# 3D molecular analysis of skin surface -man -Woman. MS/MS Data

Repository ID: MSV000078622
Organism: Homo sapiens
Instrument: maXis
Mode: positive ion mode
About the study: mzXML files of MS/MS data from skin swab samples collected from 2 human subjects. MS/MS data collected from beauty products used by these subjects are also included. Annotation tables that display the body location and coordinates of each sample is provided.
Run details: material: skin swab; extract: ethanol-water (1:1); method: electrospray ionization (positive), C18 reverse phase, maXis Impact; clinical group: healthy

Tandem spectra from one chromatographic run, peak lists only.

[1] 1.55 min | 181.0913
tall (over 20%):
97.9850	113.9619	120.0079	141.9572	152.9604	161.9674	165.0823	181.0892
medium (5 to 20%):
159.9676	163.0202

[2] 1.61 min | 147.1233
tall (over 20%):
89.0405	92.0171	100.9963	105.0707	106.0194	108.0930	111.1056	112.9508	113.1053	119.0897	120.0821	120.1108	124.1106	128.9872	129.1109	130.0108	130.9991	132.0102	133.9597	135.0897	138.1181	140.1133

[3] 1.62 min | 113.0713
tall (over 20%):
76.4567	81.5021	110.9777	113.0693

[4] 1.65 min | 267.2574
tall (over 20%):
158.9699	174.9894	177.0039	193.0311	195.9899	209.0810	219.0157	221.0378	221.1177	221.9027	222.0064	223.9083	224.8294	265.0689	265.1448	265.2603

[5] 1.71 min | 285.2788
tall (over 20%):
125.0924	185.9522	192.9175	225.1060	227.0008	237.2242	253.2094	257.0909	257.2505	269.0626	283.1507	283.1890	283.2727	285.2777
medium (5 to 20%):
223.0898	225.9376	226.2249	248.2431	265.2437	267.1367	273.8596	283.1187

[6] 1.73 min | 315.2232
tall (over 20%):
109.1008	149.1326	193.9966	199.1816	207.0349	227.8833	228.1508	230.8521	244.9462	265.1790	270.0919	315.2205
medium (5 to 20%):
130.9934	251.7391	293.7278

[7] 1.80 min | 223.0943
tall (over 20%):
120.9124	158.0080	167.8531	182.1216	185.0094	203.0343	213.0895	223.0948
medium (5 to 20%):
92.0210	97.9674	130.9993	141.9333	149.1013	152.9631	161.9727	164.0282	182.9580	182.9794	209.0360	221.0263	221.1121

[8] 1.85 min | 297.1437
tall (over 20%):
82.0600	109.9235	120.0845	121.0808	135.1452	151.1420	166.0843	169.0514	186.0936	233.0346	253.2414	255.0276	262.1512	280.1133	297.1400
medium (5 to 20%):
163.1422	185.1527	232.0968	257.0401	263.2350	273.0800	279.1216

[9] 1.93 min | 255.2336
tall (over 20%):
103.0547	111.0992	128.1109	131.0309	133.0823	136.0752	147.0749	163.1421	168.0772	168.9789	170.9039	174.0166	179.0302	188.7799	195.0741	195.0948	207.0005	211.1095	219.2158	235.0926	253.0639
medium (5 to 20%):
192.0947

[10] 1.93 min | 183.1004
tall (over 20%):
98.9625	110.0382	127.0431	137.0605	139.9530	141.9528	142.0373	149.0985	159.9625	165.0413	165.0847	167.0699	167.1110	181.0673	183.0986
medium (5 to 20%):
125.0612	129.0361	170.9663

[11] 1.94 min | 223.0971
tall (over 20%):
109.1028	130.9990	142.0160	145.1063	152.9850	170.1087	177.0832	180.0003	180.0778	182.9763	190.9600	193.0807	199.9800	202.0794	221.2774

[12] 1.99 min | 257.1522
tall (over 20%):
111.0797	112.0788	124.9388	130.0462	154.8985	163.1140	163.1344	181.0484	182.0943	194.9934	195.0851	197.0581	197.0777	199.1000	211.1325	215.1989	239.0976	239.1393	257.1520
medium (5 to 20%):
92.0227	197.1308	218.0387

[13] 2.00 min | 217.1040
tall (over 20%):
95.9546	115.0201	116.0191	143.0736	144.0784	145.0846	155.1066	157.0684	159.0575	171.0964	171.9878	177.0063	183.1004	184.1086	215.0953	217.1021
medium (5 to 20%):
99.0417	109.0924	125.0901	185.1199	199.0017	201.1073

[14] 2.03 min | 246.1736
tall (over 20%):
110.0715	114.9988	123.1346	143.1065	169.8647	185.9820	187.0910	195.1046	200.0531	202.0708	208.1358	213.1209	225.1395	227.1237	227.1537	228.0935	229.2190	244.0808	244.2177

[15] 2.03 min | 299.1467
tall (over 20%):
123.0485	215.0106	258.2464	279.1344	280.1125	283.1721	297.1378	299.1451
medium (5 to 20%):
120.8989	137.0977	161.1324	169.0822	170.0515	183.2078	194.9906	211.0689	233.0494	238.0678	256.0070	257.2504	269.1963	281.1063

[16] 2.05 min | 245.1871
tall (over 20%):
93.0719	111.0740	112.9612	114.9625	119.0830	146.0883	153.0563	169.0953	171.1146	202.0680	202.9459	204.0531	204.9268	209.1621	209.1851	211.1267	212.1400	216.1327	225.0022	243.1831	243.2297	245.1845

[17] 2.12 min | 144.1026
tall (over 20%):
84.9698	99.0814	104.0288	111.1034	115.0374	129.1153	144.1036
medium (5 to 20%):
116.0213

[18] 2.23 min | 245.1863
tall (over 20%):
99.0794	153.0909	172.8530	179.1017	180.0672	184.1007	200.0786	202.0031	209.1133	211.1327	218.0124	218.9950	237.0558	243.2299	245.1849
medium (5 to 20%):
113.0565	168.9194	243.1384

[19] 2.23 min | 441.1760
tall (over 20%):
105.0747	113.0269	156.9389	184.0764	185.0416	205.0552	213.0921	221.1147	237.0772	248.1649	370.2075	379.0980	381.8075	384.1950	391.1896	400.0524	407.1772	421.3130	438.7404	439.2032	439.2514	441.1736

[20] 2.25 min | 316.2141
tall (over 20%):
108.0578	110.0321	111.0385	115.0566	123.0434	123.1199	136.0480	163.0813	176.0389	180.0406	181.0461	185.1690	194.0528	197.0788	198.1552	209.0810	223.0545	227.0894	231.0759	235.0960	263.0891	281.1040

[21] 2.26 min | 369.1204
tall (over 20%):
154.0825	164.8933	167.0675	167.0881	183.0950	184.0657	192.8736	213.9967	215.0227	223.0456	279.0917	285.1285	295.0359	296.1479	303.0822	313.0370	324.1945	325.1377	329.0609	331.1835	367.1971	369.1203

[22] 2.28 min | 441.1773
tall (over 20%):
186.0421	213.1272	257.0946	332.0860	347.0885	355.1733	381.2327	384.1838	393.1370	421.1012	426.1394	429.2344	435.1965	441.1754
medium (5 to 20%):
109.0261	192.9843	237.1296	263.1255	281.1003	304.0775	323.1778	439.1704

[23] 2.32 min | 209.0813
tall (over 20%):
163.0404	194.0665	197.0052	207.0615	209.0779
medium (5 to 20%):
107.0443	137.1234	143.0043	145.9682	153.0859	175.1210
short (up to 5%):
192.9895

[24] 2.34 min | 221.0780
tall (over 20%):
82.9946	83.8781	137.1327	157.9752	161.0290	177.1203	177.9450	179.0085	183.1029	183.1379	190.9985	201.9719	206.1053	213.0804	217.9095	221.0760
medium (5 to 20%):
204.0845

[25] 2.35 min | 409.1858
tall (over 20%):
151.0367	265.0980	268.0484	269.1834	277.1730	409.1823
medium (5 to 20%):
138.0572	191.1251	201.1243	213.1588	233.0435	270.9004	275.9220	277.0902	281.9012	293.1073	347.2920	365.1511	373.1886	384.7256	389.0707	389.3613

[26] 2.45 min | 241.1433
tall (over 20%):
99.0438	112.8894	125.0925	132.1022	135.0826	135.1196	144.1107	148.9868	155.1886	158.9698	170.9794	175.1157	177.9556	181.0834	183.0948	197.1338	198.8335	201.0228	203.0680	205.1908	217.0819	223.1286

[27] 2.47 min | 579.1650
tall (over 20%):
132.1062	203.0710	249.1253	263.1318	265.1144	283.1505	292.0931	301.0379	321.1594	323.1435	325.1591	418.1616	437.1747	452.1815	507.2688	526.8173	533.1536	560.9355	562.0956	570.7586	574.7642	576.3684

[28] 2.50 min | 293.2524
tall (over 20%):
160.1333	162.1411	193.0506	203.1136	219.1336	239.1689	277.2032	285.1151	291.1722
medium (5 to 20%):
123.0443	142.1253	158.1280	161.1226	205.9484	221.1208	233.0802	241.1458	250.1316	259.1632	273.2248	277.2264	281.0735

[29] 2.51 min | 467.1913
tall (over 20%):
467.1870
medium (5 to 20%):
107.0444	136.0722	181.0487	206.9835	213.1038	257.0752	279.1149	283.1123	283.1491	296.8091	298.1100	344.8524	352.9487	369.0445	374.1353	379.2183	402.7799	421.1009	432.9447	463.5685	464.1814

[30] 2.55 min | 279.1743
tall (over 20%):
83.9091	99.9808	105.0706	119.0548	123.0420	131.0008	149.0548	158.8619	162.9795	166.0938	174.0717	186.0880	197.0723	219.0391	223.1018	237.1446	245.1082	245.2297	247.1971

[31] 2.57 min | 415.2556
tall (over 20%):
133.0893	153.0688	175.0921	177.1125	180.0352	182.0596	195.0409	205.0809	223.0841	230.2932	240.0806	257.1007	265.1645	298.1375	301.1276	323.1060	327.2114	348.1977	365.6573	372.2475	396.1294	413.2725

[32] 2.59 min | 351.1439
tall (over 20%):
109.0613	141.9591	156.0725	183.0195	217.0760	218.1741	237.1140	271.2183	279.7901	289.1041	291.1889	309.0355	331.1651	333.2872	349.1676	351.1414
medium (5 to 20%):
201.1187	207.9379	244.1868	305.0983	309.1685	335.1463

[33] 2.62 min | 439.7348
tall (over 20%):
437.2345	438.2329
medium (5 to 20%):
97.0299	113.9619	142.0444	145.0703	159.8316	203.0594	255.0941	257.1675	283.1455	283.2896	297.1587	310.1349	352.1599	353.1615	359.3595	404.9913	408.8412	409.2075	423.1600	434.9633

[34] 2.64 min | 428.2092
tall (over 20%):
124.0552	135.9817	142.0849	219.1483	221.1592	227.1060	239.1133	271.0841	308.0883	345.2073	355.1656	371.0698	373.1544	381.1314	383.2596	406.1540	406.2342	421.9303	426.2303	426.2829	426.4719	428.2032

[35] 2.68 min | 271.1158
tall (over 20%):
150.1284	234.8030	237.0865	238.0528	271.1120
medium (5 to 20%):
97.1064	99.0418	103.9902	131.9827	197.0249	203.0568	211.9143	212.1374	214.0927	214.9905	226.2102	228.0337	228.1299	247.0314	249.0907	256.1379	269.1053

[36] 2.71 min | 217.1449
tall (over 20%):
101.9907	104.9952	112.0305	115.0501	128.0591	131.0856	145.0632	150.9830	156.0575	159.0826	163.1091	169.0565	172.1551	174.0665	174.9920	178.1654	181.0861	183.0948	189.1028	199.0946	215.1290

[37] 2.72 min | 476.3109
tall (over 20%):
459.2801	476.3061
medium (5 to 20%):
130.0691	133.0800	142.0966	145.0584	175.0341	177.1099	197.0723	221.1524	267.1596	279.1247	293.2096	309.1924	352.0443	371.2357	372.6507	399.1400	415.2809	460.2815	474.1516	474.5677

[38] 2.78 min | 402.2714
tall (over 20%):
98.9784	123.0795	317.1167	359.8161	385.2431	399.8373	402.2663
medium (5 to 20%):
84.0805	113.0701	137.0605	143.0733	146.9774	147.0993	193.0226	199.0496	204.1101	225.1128	299.0761	321.1127	357.1183	385.0926	386.2375

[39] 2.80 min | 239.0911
tall (over 20%):
95.0524	99.0439	129.0657	131.0014	132.0902	145.0681	149.8725	158.0717	159.0704	160.1339	166.9904	169.0593	177.9877	178.1709	182.1188	189.0920	191.1088	202.0938	219.0217	219.0956	223.0991	236.9825

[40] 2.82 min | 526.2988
tall (over 20%):
143.1163	173.0546	189.0892	191.1115	206.1340	226.0935	237.1602	247.0221	267.1729	279.1416	295.1589	324.1444	342.9445	362.0776	387.1344	407.0450	429.2177	432.1046	479.1705	494.6765	503.2875	526.3002

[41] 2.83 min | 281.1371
tall (over 20%):
191.9984	235.1112	237.0866	279.1326	281.1340
medium (5 to 20%):
106.0010	177.0040	177.0675	189.0071	201.1217	203.0994	205.0825	207.0895	220.0537	221.0764	223.1199	251.1177	263.7714	265.1015	265.1306	267.1501	279.0718

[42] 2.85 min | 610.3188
tall (over 20%):
137.0582	161.0593	174.0770	181.0459	191.0701	205.0467	217.0878	253.9765	271.0774	318.0638	328.1912	413.0816	413.1140	435.1928	436.9539	521.2134	534.1279	536.6052	576.6978	604.6134	607.2278	608.2318

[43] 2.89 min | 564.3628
tall (over 20%):
547.3303	548.3403	549.3431	564.3572
medium (5 to 20%):
114.0533	129.1017	137.0558	147.1198	177.1093	197.7769	265.1603	308.9410	341.1774	353.1317	387.1379	390.2493	391.7802	406.1537	459.2763	525.5386	539.1114	554.9696

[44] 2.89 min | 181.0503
tall (over 20%):
181.0481
medium (5 to 20%):
109.0260	110.0340	116.8803	120.1147	121.1004	123.0078	130.0668	135.1104	137.0232	138.0291	139.0035	142.0233	143.1876	150.0551	153.0564	163.0379
short (up to 5%):
141.9585	175.0762

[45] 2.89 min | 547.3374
tall (over 20%):
120.0624	123.0375	133.0571	133.0839	151.1003	177.1117	202.1077	206.9891	265.1369	265.1703	266.1684	284.1545	291.1515	307.1453	324.1799	327.2052	347.1214	357.1183	385.1903	397.8065	471.2612	547.3362

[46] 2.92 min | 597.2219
tall (over 20%):
167.0640	168.0694	181.0454	187.0762	196.0315	213.0571	233.0800	249.1111	253.1715	258.7306	263.0923	265.1045	267.1191	281.1032	281.1398	283.1523	335.1462	405.2036	417.1551	435.1678	527.8039	591.9715

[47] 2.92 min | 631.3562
tall (over 20%):
112.0430	127.0342	133.0869	156.0724	167.0647	181.0539	187.1374	190.0042	287.1480	300.8892	311.1978	316.2314	322.0584	370.2112	494.8707	557.7532	600.7877	631.3530
medium (5 to 20%):
135.0988	349.1756	350.1693	629.3135

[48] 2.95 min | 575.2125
tall (over 20%):
102.9052	122.1209	197.0806	221.1176	225.1725	249.9676	252.1592	258.1003	267.1043	271.0839	277.0869	294.9535	299.0623	319.0796	324.2049	329.1869	349.1562	393.1815	487.8125	532.1747	565.3129	575.2172

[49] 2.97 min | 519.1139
tall (over 20%):
175.1447	181.0528	281.9179	311.0890	380.1837	404.0428	428.1172	468.1428	504.2518	509.6513	519.1114
medium (5 to 20%):
107.0505	209.1565	210.8638	267.1517	273.9685	313.3149	357.1221	365.0903	488.2391	516.1981	517.2408

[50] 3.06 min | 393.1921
tall (over 20%):
118.0689	123.0464	133.0893	174.9894	180.1126	187.0694	191.0453	209.1191	219.1423	221.1472	245.0989	251.1049	255.2627	262.1318	264.1334	301.0930	315.3191	350.2133	351.1264	358.2279	382.2004	382.2354

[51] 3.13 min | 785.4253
tall (over 20%):
108.0246	122.0924	125.0613	141.0666	155.0771	231.0156	237.0038	253.0514	259.0894	272.0745	413.1060	545.1773	603.2148	642.6438	653.0991	656.7968	694.6199	766.4278	779.3095	781.4443	781.7949	782.4647

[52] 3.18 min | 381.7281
tall (over 20%):
221.1425	362.2193	370.7401	373.2133	373.7190
medium (5 to 20%):
133.0900	184.0414	188.1000	210.1132	217.1078	232.1301	233.0710	240.1176	248.1406	259.0958	268.1659	334.1307	364.6989	370.7784	371.2422	380.1761	380.2177

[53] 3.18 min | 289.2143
tall (over 20%):
133.1490	169.0178	170.1520	196.0400	202.1022	216.0979	227.0550
medium (5 to 20%):
98.0934	107.0464	112.9910	138.0596	141.0690	143.0806	145.0441	146.1174	160.1349	161.0622	171.1525	173.1331	239.1226	243.2114	244.2056

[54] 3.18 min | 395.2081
tall (over 20%):
129.0882	154.9631	161.0544	163.0761	178.0672	217.1084	231.1215	245.1301	266.0712	279.2246	281.1260	283.1491	301.0828	319.1118	320.0938	342.0788	343.0955	357.0960	358.0820	374.1430	379.4237	393.1898

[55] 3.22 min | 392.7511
tall (over 20%):
102.0652	147.1730	160.1313	166.0940	177.1117	183.0680	199.1200	210.1170	221.1458	240.1269	243.1508	276.1504	284.0742	302.0989	313.1566	332.1294	351.1974	376.2285	384.2369	384.7638	385.2349	391.2099

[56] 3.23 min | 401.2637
tall (over 20%):
130.1191	177.1046	210.1152	216.0658	232.1282	266.1686	287.1449	290.0762	295.6891	340.2115	359.1863	367.1965	373.2005	382.7182	384.2693	384.7320	385.2414	389.2046	392.7495	393.2511	395.2241	396.1176

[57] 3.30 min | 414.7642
tall (over 20%):
102.0671	131.9277	153.0896	159.0853	160.9886	177.1097	199.0783	205.0238	230.0123	253.0987	256.1719	265.1405	283.1657	284.1667	328.0865	384.1052	393.0811	395.0802	395.2306	396.2718	405.2077	407.8801

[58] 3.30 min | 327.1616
tall (over 20%):
107.0484	122.0352	137.0595	181.0527	182.0586	186.1178	203.1134	204.1755	223.1345	239.2486	240.9972	241.0373	251.1647	253.0924	263.1606	267.1306	288.9483	291.1927	325.1295	325.1521	325.2002	325.2342

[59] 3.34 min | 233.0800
tall (over 20%):
233.0772
medium (5 to 20%):
105.0788	134.1175	157.0611	175.1500	224.1345
short (up to 5%):
103.9882	117.9997	147.9417	173.8513	179.1177	181.8609	182.9118	193.9889	224.0928	231.0941

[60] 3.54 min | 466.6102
tall (over 20%):
111.0700	133.0867	134.0992	146.0285	151.0393	162.0865	193.1169	239.1517	243.1432	265.1028	287.1349	351.1714	371.8677	380.0987	404.4793	405.2242	426.2460	437.2580	447.2307	464.2330	464.9065	465.0309

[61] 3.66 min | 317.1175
tall (over 20%):
98.9746	140.9864	145.0154	146.9752	182.9981	186.0421	225.0206	231.0641	235.1448	240.1918	251.0925	257.1488	260.0547	275.0932	287.1130	297.1454	301.1624	315.0049	315.1568	315.2281	315.3724	317.1161

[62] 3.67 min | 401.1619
tall (over 20%):
124.0786	132.1429	140.0404	167.0675	199.0976	217.0918	219.0842	222.0955	234.1236	247.0960	280.1067	293.1009	319.1120	323.0847	330.1114	331.1159	339.1145	346.1473	351.1163	375.1370	383.1424	399.1866

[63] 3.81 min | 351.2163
tall (over 20%):
349.1988	351.2122
medium (5 to 20%):
107.9750	121.0413	138.0573	151.0392	163.0786	166.0939	174.9947	238.9840	249.1503	257.1454	260.0609	303.1166	303.8967	313.2270	317.2268	327.0493	331.0927	337.3214	338.1406	349.1588
